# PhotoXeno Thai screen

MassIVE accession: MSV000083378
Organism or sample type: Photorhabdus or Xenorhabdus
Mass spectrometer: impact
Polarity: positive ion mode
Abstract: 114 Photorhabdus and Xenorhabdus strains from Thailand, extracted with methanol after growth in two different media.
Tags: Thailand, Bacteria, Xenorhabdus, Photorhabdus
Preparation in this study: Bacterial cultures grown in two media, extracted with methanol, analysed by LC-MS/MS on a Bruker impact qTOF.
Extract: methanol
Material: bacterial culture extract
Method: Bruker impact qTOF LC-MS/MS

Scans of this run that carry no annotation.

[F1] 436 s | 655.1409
m/z (Th)	Relative intensity
102.066	295
117.090	127
124.080	336
131.070	74
133.085	999
144.077	170
146.093	303
155.098	257
166.091	263
168.106	157
177.112	479
188.102	115
190.120	73
199.126	159
210.116	100
221.139	302
232.130	88
243.152	126
251.051	72
265.164	217
282.063	87
348.219	120

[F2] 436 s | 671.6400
m/z (Th)	Relative intensity
102.066	359
117.089	113
124.080	403
133.085	999
144.076	189
146.093	326
155.098	386
166.090	134
168.108	189
177.112	718
188.103	124
190.119	106
199.125	225
210.116	181
221.138	343
232.130	115
243.151	159
254.141	126
265.164	129
309.190	112
594.025	129
669.376	154

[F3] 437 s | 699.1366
m/z (Th)	Relative intensity
102.066	255
117.090	87
124.080	383
131.069	73
133.085	999
134.088	83
144.076	118
146.093	266
155.099	301
166.091	106
168.107	199
177.112	738
188.103	127
190.120	87
199.125	229
210.116	75
221.138	296
232.129	71
243.152	155
265.164	148
309.190	83
699.143	83

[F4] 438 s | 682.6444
m/z (Th)	Relative intensity
102.066	304
117.091	145
124.079	471
131.070	164
133.086	999
144.076	219
146.093	345
155.098	246
166.090	288
168.106	176
177.112	970
188.102	207
190.121	165
199.125	327
210.117	191
221.138	293
232.131	97
243.151	224
254.144	114
265.164	214
276.158	98
309.190	120

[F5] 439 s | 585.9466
m/z (Th)	Relative intensity
102.066	451
117.090	76
124.080	489
131.070	55
133.085	999
134.088	61
144.076	134
146.093	381
155.098	294
166.090	152
168.107	207
177.112	644
188.103	124
190.120	81
199.125	235
210.116	87
221.138	291
232.129	84
243.151	146
254.142	62
265.165	134
303.099	76

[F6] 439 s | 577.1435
m/z (Th)	Relative intensity
102.066	467
117.090	73
124.080	514
131.070	62
133.085	999
144.077	116
146.093	355
155.098	346
166.090	118
168.106	189
175.096	51
177.112	602
188.103	91
190.120	91
199.125	219
210.115	72
212.133	41
221.138	300
232.129	61
243.151	144
265.165	128
309.190	56

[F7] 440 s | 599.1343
m/z (Th)	Relative intensity
102.066	447
117.090	56
124.080	497
131.070	56
133.085	999
134.089	58
144.076	94
146.093	326
155.099	305
166.090	127
168.107	170
177.112	593
178.115	45
188.103	104
190.119	97
199.125	195
210.116	70
221.138	280
232.129	54
243.151	124
265.164	125
309.190	55

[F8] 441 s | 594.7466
m/z (Th)	Relative intensity
102.066	405
117.090	62
124.080	537
131.070	56
133.085	999
134.089	55
144.076	91
146.093	362
155.098	290
166.090	82
168.107	153
175.096	51
177.112	629
188.103	77
190.120	98
199.125	254
210.116	49
212.133	50
221.138	303
243.151	147
265.165	137
309.191	65

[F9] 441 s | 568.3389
m/z (Th)	Relative intensity
102.066	380
124.080	431
133.085	999
144.076	93
146.093	251
155.099	338
157.065	72
166.090	143
168.107	151
177.112	689
188.103	97
190.120	77
199.125	266
215.038	303
221.139	312
232.129	78
233.049	147
243.152	110
265.164	103
391.122	479
392.126	126
407.117	74

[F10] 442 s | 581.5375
m/z (Th)	Relative intensity
102.066	408
124.080	452
131.069	61
133.085	999
144.077	61
146.093	454
155.098	330
157.065	134
166.090	93
168.106	209
175.096	72
177.112	622
188.103	86
190.119	78
199.125	277
212.133	59
221.138	279
243.151	126
265.164	117
303.099	283
405.078	77
407.089	59

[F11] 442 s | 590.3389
m/z (Th)	Relative intensity
102.066	377
117.090	82
124.080	481
131.070	53
133.085	999
134.088	61
144.076	79
146.093	322
155.098	317
166.090	77
168.107	206
177.112	592
188.104	71
190.120	63
199.125	218
210.117	49
221.138	314
232.129	62
243.151	110
265.163	143
293.042	51
309.191	60

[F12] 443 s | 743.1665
m/z (Th)	Relative intensity
102.067	209
117.089	164
124.080	324
133.085	999
144.076	189
146.093	287
155.099	251
177.113	694
188.102	215
190.120	152
199.125	326
221.138	339
243.151	224
265.163	221
312.228	177
314.209	154
391.122	244
413.275	326
431.288	290
447.172	159
526.361	190
530.357	182

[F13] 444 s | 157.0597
m/z (Th)	Relative intensity
102.045	69
115.053	57
126.045	37
127.053	179
128.061	999
129.067	169
145.064	26
155.060	202

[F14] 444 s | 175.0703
m/z (Th)	Relative intensity
102.045	31
103.053	21
107.048	32
115.053	130
117.069	60
126.046	21
127.053	138
128.061	999
129.068	342
130.072	36
145.064	26
155.060	213
157.064	90

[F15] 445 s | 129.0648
m/z (Th)	Relative intensity
95.048	131
99.946	30
101.038	94
102.045	843
103.052	185
104.059	67
105.006	46
105.043	115
106.075	39
110.957	44
115.053	185
116.061	100
125.889	178
126.046	200
127.053	999
127.082	50
129.068	518

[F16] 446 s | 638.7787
m/z (Th)	Relative intensity
102.067	356
117.090	83
124.080	499
131.070	76
133.085	999
144.077	118
146.093	367
155.098	248
166.090	167
168.107	204
177.112	604
188.103	117
190.120	92
199.125	244
210.116	87
212.133	64
221.139	317
232.130	88
243.152	129
254.143	62
265.164	154
309.190	84

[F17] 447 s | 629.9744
m/z (Th)	Relative intensity
102.066	319
117.089	90
124.080	419
131.070	77
133.085	999
134.088	61
144.076	159
146.093	343
155.098	280
166.089	191
168.107	146
177.112	678
188.103	198
190.120	126
199.125	189
210.116	160
221.139	369
232.129	127
243.151	127
254.142	98
265.164	132
309.190	66

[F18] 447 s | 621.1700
m/z (Th)	Relative intensity
102.067	452
117.091	68
124.080	478
131.069	63
133.086	999
144.076	123
146.093	376
155.098	360
166.090	144
168.107	204
177.112	690
178.116	68
188.103	125
190.120	143
199.126	252
210.116	77
212.133	74
221.138	340
232.129	54
243.151	196
254.142	60
265.165	162

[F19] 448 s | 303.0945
m/z (Th)	Relative intensity
104.052	264
105.069	91
111.042	190
111.091	272
115.053	238
116.015	155
117.069	999
126.036	338
128.061	75
128.118	964
129.069	187
131.085	97
133.031	134
144.011	101
150.058	143
157.064	266
158.068	73
162.023	132
163.122	264
229.065	63
273.207	118
281.048	67

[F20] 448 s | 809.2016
m/z (Th)	Relative intensity
102.066	181
117.089	178
124.081	223
133.085	999
144.076	142
146.094	312
155.097	310
157.084	119
166.090	231
168.106	192
175.094	138
177.111	400
188.103	221
210.115	110
221.118	95
221.138	326
232.131	92
254.142	168
265.163	96
296.077	100
309.189	110
412.137	115

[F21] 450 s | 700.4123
m/z (Th)	Relative intensity
102.067	321
117.090	136
124.080	418
131.069	93
133.085	999
144.077	193
146.093	340
155.099	250
166.090	178
168.107	196
177.112	663
188.103	229
190.120	104
199.125	210
210.115	157
221.138	366
232.129	131
243.152	107
254.142	104
265.164	182
698.056	106
698.390	103

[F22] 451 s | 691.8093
m/z (Th)	Relative intensity
102.066	302
117.090	109
124.080	361
133.085	999
144.076	183
146.093	244
155.098	216
166.090	252
168.106	168
177.112	616
188.104	191
190.119	106
199.124	191
210.116	173
221.118	76
221.138	341
232.130	90
243.151	140
254.142	95
265.164	131
276.156	74
309.190	76

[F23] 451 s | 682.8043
m/z (Th)	Relative intensity
102.067	346
117.090	136
124.080	467
133.085	999
134.089	73
144.076	169
146.093	308
155.099	245
166.090	305
168.107	185
177.112	660
188.103	191
190.121	96
199.125	196
210.116	153
221.139	355
232.130	136
243.151	126
254.142	66
265.164	179
279.819	71
355.270	130

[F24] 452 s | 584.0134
m/z (Th)	Relative intensity
102.067	499
117.090	73
124.080	539
131.070	69
133.085	999
134.088	65
144.076	151
146.093	451
155.098	351
166.090	121
168.107	240
177.112	675
188.104	111
190.120	89
199.125	235
210.116	80
221.138	290
232.130	63
243.151	141
265.166	139
303.099	80
309.187	56

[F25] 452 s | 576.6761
m/z (Th)	Relative intensity
102.066	516
117.090	62
124.080	519
131.070	58
133.085	999
144.077	104
146.094	352
155.099	328
166.089	141
168.107	159
172.206	58
175.097	59
177.112	622
188.103	123
190.120	104
199.125	196
210.115	106
221.138	277
232.130	66
243.151	115
265.164	105
287.196	154

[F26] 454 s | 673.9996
m/z (Th)	Relative intensity
102.066	309
117.090	144
124.080	458
133.086	999
134.089	81
144.076	121
146.094	377
155.098	215
166.090	245
168.106	139
172.205	130
177.112	668
188.103	193
190.121	143
199.126	219
210.116	179
212.133	87
221.138	359
232.129	117
243.152	96
265.165	212
287.195	136

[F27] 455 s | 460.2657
m/z (Th)	Relative intensity
126.102	39
147.079	30
148.111	29
159.092	24
188.070	26
195.149	38
205.098	19
241.120	19
253.165	16
293.694	20
299.188	15
333.174	23
348.714	139
349.216	52
350.237	63
350.738	37
367.232	42
370.733	15
443.277	327
443.778	145
444.280	40
460.270	999

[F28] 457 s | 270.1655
m/z (Th)	Relative intensity
95.084	204
103.053	79
105.032	322
107.049	84
115.052	95
117.069	166
127.017	86
141.070	86
143.050	80
144.056	113
147.042	80
154.038	91
157.068	77
181.100	93
200.045	125
228.043	472
229.045	155
243.056	93
254.045	105
256.037	999
257.038	177
268.206	80

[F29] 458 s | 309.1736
m/z (Th)	Relative intensity
100.999	40
101.012	40
115.053	121
117.070	43
126.046	53
128.062	424
129.069	772
130.050	47
130.065	54
136.974	252
152.948	54
154.941	78
154.985	51
155.044	52
155.061	150
157.065	999
158.069	233
187.007	48
204.079	53
230.211	82
231.137	68
270.147	52

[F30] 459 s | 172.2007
m/z (Th)	Relative intensity
97.064	75
102.045	105
105.030	84
115.053	555
116.003	129
117.068	765
119.062	90
123.011	84
124.995	81
126.047	126
127.053	165
128.061	999
129.037	78
129.068	660
130.068	75
131.083	153
132.050	132
141.069	75
142.076	78
155.058	288
155.085	123
157.064	282

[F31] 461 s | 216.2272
m/z (Th)	Relative intensity
97.100	123
107.072	112
115.056	135
117.069	972
119.045	151
128.059	143
129.068	143
133.099	93
134.958	115
152.979	102
155.061	173
157.066	143
165.070	162
166.075	93
170.098	126
173.083	96
175.024	123
189.071	170
190.075	162
191.086	999
192.091	401
202.076	91

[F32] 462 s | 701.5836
m/z (Th)	Relative intensity
102.066	674
111.072	55
113.059	54
117.089	113
124.080	446
131.069	85
133.085	999
134.089	73
144.076	293
146.093	273
155.098	155
166.089	181
168.106	95
177.112	445
188.103	141
190.119	92
199.127	52
205.042	60
210.118	54
221.139	99
251.048	77
254.141	48

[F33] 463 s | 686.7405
m/z (Th)	Relative intensity
102.066	616
113.059	47
117.090	92
124.080	528
133.086	999
134.089	51
144.076	248
146.093	270
155.099	118
166.090	169
168.107	91
177.112	336
188.103	88
190.121	68
199.125	58
210.116	67
221.138	77
232.130	62
236.129	84
251.047	67
403.277	49
429.186	168

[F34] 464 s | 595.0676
m/z (Th)	Relative intensity
102.067	909
111.072	42
113.059	40
115.074	60
117.090	103
124.080	853
131.071	78
133.085	999
134.088	62
144.076	180
146.093	331
155.099	204
166.090	115
168.107	139
175.096	41
177.112	374
188.103	83
190.120	40
199.124	48
210.115	59
221.138	64
232.128	60

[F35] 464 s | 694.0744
m/z (Th)	Relative intensity
102.066	699
111.071	68
113.058	73
117.091	127
124.080	551
131.071	61
133.085	999
134.089	73
144.076	208
146.093	489
155.098	161
166.091	168
168.107	104
177.112	439
188.102	113
190.119	78
210.115	130
221.136	118
232.130	63
296.259	73
342.264	124
403.281	107

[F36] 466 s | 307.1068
m/z (Th)	Relative intensity
105.069	83
112.021	191
116.016	999
117.019	61
118.012	54
118.064	52
119.084	98
128.061	65
129.069	65
130.065	120
131.072	146
144.010	191
144.081	46
146.096	84
161.042	87
162.022	188
170.096	52
171.104	52
175.045	43
176.053	60
204.084	133
307.111	71

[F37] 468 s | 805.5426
m/z (Th)	Relative intensity
102.066	120
117.090	45
124.080	136
131.069	35
133.085	282
144.076	63
146.093	67
155.099	72
168.107	57
177.112	83
188.103	51
210.116	33
232.130	33
278.249	34
295.227	46
296.258	51
307.111	45
324.253	70
342.264	414
343.266	94
403.280	999
404.284	232

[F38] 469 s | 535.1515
m/z (Th)	Relative intensity
102.066	959
111.072	65
115.074	62
117.091	111
124.080	671
131.071	72
133.086	999
134.025	105
134.089	115
144.076	276
146.094	385
155.099	165
166.092	91
168.106	114
177.113	458
188.103	144
199.126	53
210.117	94
221.136	63
240.103	126
283.118	78
324.156	152

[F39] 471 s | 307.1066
m/z (Th)	Relative intensity
105.069	98
112.021	208
116.016	999
117.018	39
117.057	44
118.012	55
118.064	45
119.084	98
128.061	63
129.068	106
130.065	128
131.072	163
144.011	200
146.096	90
156.080	38
161.042	81
162.022	216
170.097	41
171.104	66
176.053	60
204.084	171
239.049	43

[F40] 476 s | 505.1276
m/z (Th)	Relative intensity
101.056	63
102.066	611
111.072	147
115.074	71
117.090	141
124.080	517
131.051	69
131.069	97
133.086	999
134.090	73
137.063	63
138.032	74
144.076	188
146.092	242
155.097	61
166.092	60
168.109	97
177.111	331
190.120	72
199.126	62
210.117	58
301.070	219

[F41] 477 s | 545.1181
m/z (Th)	Relative intensity
102.067	813
111.072	51
113.058	39
117.090	118
124.080	539
131.069	39
133.086	999
134.090	58
144.076	139
146.093	251
155.099	173
159.102	36
166.090	128
168.107	83
175.095	36
177.112	311
188.104	55
210.118	36
221.139	75
246.094	42
301.069	35
545.124	190

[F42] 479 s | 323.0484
m/z (Th)	Relative intensity
98.983	56
103.054	45
106.064	166
118.064	153
118.982	23
121.077	26
135.091	999
136.095	46
137.046	244
138.049	32
152.946	67
154.159	27
162.973	24
181.993	26
185.165	87
189.138	40
213.161	88
245.079	60
248.175	102
249.178	29
276.169	34
277.084	34

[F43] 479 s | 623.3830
m/z (Th)	Relative intensity
102.066	464
111.072	31
115.074	28
117.090	93
124.080	381
131.070	35
133.085	553
134.089	34
144.076	94
146.093	190
155.098	92
166.090	74
168.107	66
177.112	230
178.116	28
188.103	47
190.119	28
210.116	32
221.139	49
323.052	194
324.055	28
623.388	999

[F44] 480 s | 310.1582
m/z (Th)	Relative intensity
105.070	206
112.021	188
116.015	999
117.070	372
118.070	126
119.084	406
120.081	527
128.061	156
129.069	210
131.073	282
135.093	230
136.972	505
144.012	354
146.095	166
162.024	284
190.161	222
204.085	128
208.053	128
233.163	150
248.174	138
254.058	142
307.110	144

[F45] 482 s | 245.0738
m/z (Th)	Relative intensity
95.084	150
98.059	231
103.069	150
115.054	202
117.071	280
120.080	999
128.061	368
129.068	358
143.087	166
152.061	312
153.068	290
153.897	163
154.073	423
155.074	153
157.065	160
160.011	156
165.069	202
166.074	160
167.085	250
178.076	202
213.086	189
241.106	462

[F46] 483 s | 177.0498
m/z (Th)	Relative intensity
101.003	487
102.997	109
103.053	229
107.997	105
115.053	570
116.056	94
117.069	741
118.073	211
121.027	810
121.040	421
121.071	145
122.043	91
125.987	167
128.061	999
129.071	418
130.066	98
130.077	102
136.100	127
149.023	730
155.063	211
163.005	94
163.991	91

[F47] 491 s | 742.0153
m/z (Th)	Relative intensity
99.079	57
102.066	610
115.075	52
117.090	238
124.081	570
131.070	117
133.085	999
134.088	50
144.078	72
146.094	242
155.099	149
166.089	63
168.106	195
175.096	64
177.112	447
190.121	57
199.124	51
210.115	62
221.139	105
241.123	52
739.611	46
742.020	58

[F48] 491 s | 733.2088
m/z (Th)	Relative intensity
102.066	564
113.058	78
115.074	75
117.091	166
124.080	410
131.070	62
133.085	999
134.088	73
144.077	106
146.092	263
155.098	115
166.089	64
168.105	112
177.112	314
188.102	52
190.119	83
199.127	84
221.138	198
227.176	51
315.159	183
388.191	121
521.210	79

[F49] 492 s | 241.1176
m/z (Th)	Relative intensity
103.053	177
105.069	140
107.048	451
115.053	81
123.043	99
135.043	479
135.080	147
137.059	104
141.069	110
152.062	185
163.075	253
165.070	329
166.076	134
167.085	224
177.069	123
183.080	143
194.073	169
195.080	147
197.059	130
211.075	430
212.083	999
213.089	339

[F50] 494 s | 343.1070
m/z (Th)	Relative intensity
95.084	43
104.048	25
109.100	32
116.016	194
144.011	41
155.086	56
162.023	50
165.069	45
182.096	46
183.174	52
197.041	23
240.084	58
240.232	999
241.235	167
315.079	21
343.111	47

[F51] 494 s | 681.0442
m/z (Th)	Relative intensity
102.066	646
111.071	50
113.059	40
115.074	49
117.091	163
124.080	528
131.070	58
133.085	999
134.088	75
144.076	189
146.093	404
155.098	171
166.090	147
168.106	171
177.112	363
188.103	117
190.119	48
199.126	97
210.117	50
221.139	155
254.143	58
287.058	52

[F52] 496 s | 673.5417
m/z (Th)	Relative intensity
99.080	105
102.066	573
111.071	49
113.058	67
115.074	56
117.090	154
124.080	489
131.070	64
133.085	999
134.089	77
144.077	230
146.093	297
155.098	151
166.090	133
168.107	128
177.112	469
188.102	161
190.119	60
199.124	58
210.115	61
221.140	100
265.146	48

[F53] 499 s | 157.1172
m/z (Th)	Relative intensity
99.044	80
100.942	128
102.044	167
105.045	77
106.991	110
107.030	108
115.052	922
116.059	118
116.976	144
117.058	72
126.046	190
127.054	295
128.061	999
129.067	596
130.066	90
139.052	113
141.073	80
152.059	336
153.070	894
154.073	149
155.059	398
155.084	588

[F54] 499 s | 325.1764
m/z (Th)	Relative intensity
109.101	100
114.103	93
117.068	663
120.080	907
128.023	90
128.062	232
128.117	195
129.068	414
130.072	180
134.979	134
146.059	105
152.948	115
153.019	117
155.084	122
157.065	999
166.087	392
168.916	95
184.205	115
239.123	93
242.066	93
244.035	100
250.119	102

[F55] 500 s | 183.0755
m/z (Th)	Relative intensity
105.044	60
115.053	999
116.059	94
127.053	219
128.061	718
129.069	436
130.073	39
139.053	108
141.069	163
151.054	66
152.062	314
153.069	738
154.076	364
155.060	391
155.084	663
156.090	69
163.055	50
164.063	58
165.070	795
166.074	167
168.057	60
181.064	153

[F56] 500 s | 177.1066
m/z (Th)	Relative intensity
100.074	56
101.002	157
105.051	57
115.008	54
115.053	894
116.059	185
116.967	52
117.069	999
118.072	159
121.048	54
127.053	62
128.062	304
129.070	253
151.053	57
152.061	129
153.070	237
154.077	144
155.059	131
155.083	423
157.066	70
164.092	54
165.069	165

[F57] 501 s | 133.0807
m/z (Th)	Relative intensity
95.048	115
102.045	90
103.055	172
104.055	66
105.030	40
105.069	358
107.048	61
108.988	47
115.052	153
116.060	64
127.053	207
128.034	26
128.061	999
129.045	26
129.066	264
130.072	28
130.960	45
131.048	26
131.087	54

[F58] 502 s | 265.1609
m/z (Th)	Relative intensity
105.032	999
115.053	513
116.058	381
117.069	264
120.081	179
127.056	214
128.060	190
129.068	264
130.073	155
150.127	152
154.074	377
155.084	610
156.090	272
158.104	163
166.074	431
168.079	171
191.085	688
192.093	703
193.097	148
201.053	148
220.090	381
221.091	171

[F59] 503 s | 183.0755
m/z (Th)	Relative intensity
105.044	36
115.053	866
116.057	71
127.054	206
128.061	585
129.069	440
139.053	81
141.069	175
145.064	41
151.054	36
152.061	295
153.069	832
154.076	329
155.060	388
155.085	999
156.088	102
163.054	39
164.062	88
165.070	915
166.073	125
168.057	54
181.065	150

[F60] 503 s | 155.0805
m/z (Th)	Relative intensity
95.047	35
102.045	118
103.050	28
105.044	36
115.054	792
116.058	82
125.039	23
126.046	148
127.054	450
128.061	999
129.043	32
129.068	385
130.073	48
131.049	25
139.053	54
141.069	27
142.075	33
145.064	63
150.045	34
151.054	58
152.062	467
153.069	922

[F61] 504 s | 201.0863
m/z (Th)	Relative intensity
105.044	72
115.053	908
116.059	131
117.069	397
118.072	36
127.053	151
128.061	696
129.069	474
130.072	58
133.064	38
141.069	171
143.085	257
145.065	41
152.062	131
153.069	536
154.076	309
155.060	262
155.085	999
156.088	124
165.070	250
166.074	44
183.081	121

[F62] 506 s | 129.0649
m/z (Th)	Relative intensity
95.050	272
98.094	207
102.045	999
103.050	298
104.053	156
105.043	272
106.047	376
115.052	324
126.046	532
127.051	467
129.064	804

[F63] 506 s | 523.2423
m/z (Th)	Relative intensity
99.080	67
102.066	865
105.032	246
124.080	382
131.070	87
133.085	910
144.076	154
146.094	204
155.094	77
177.112	331
199.075	162
241.123	999
242.125	142
242.148	75
253.122	103
281.118	375
282.121	93
329.116	72
432.190	93
505.237	180
506.243	77
523.247	124
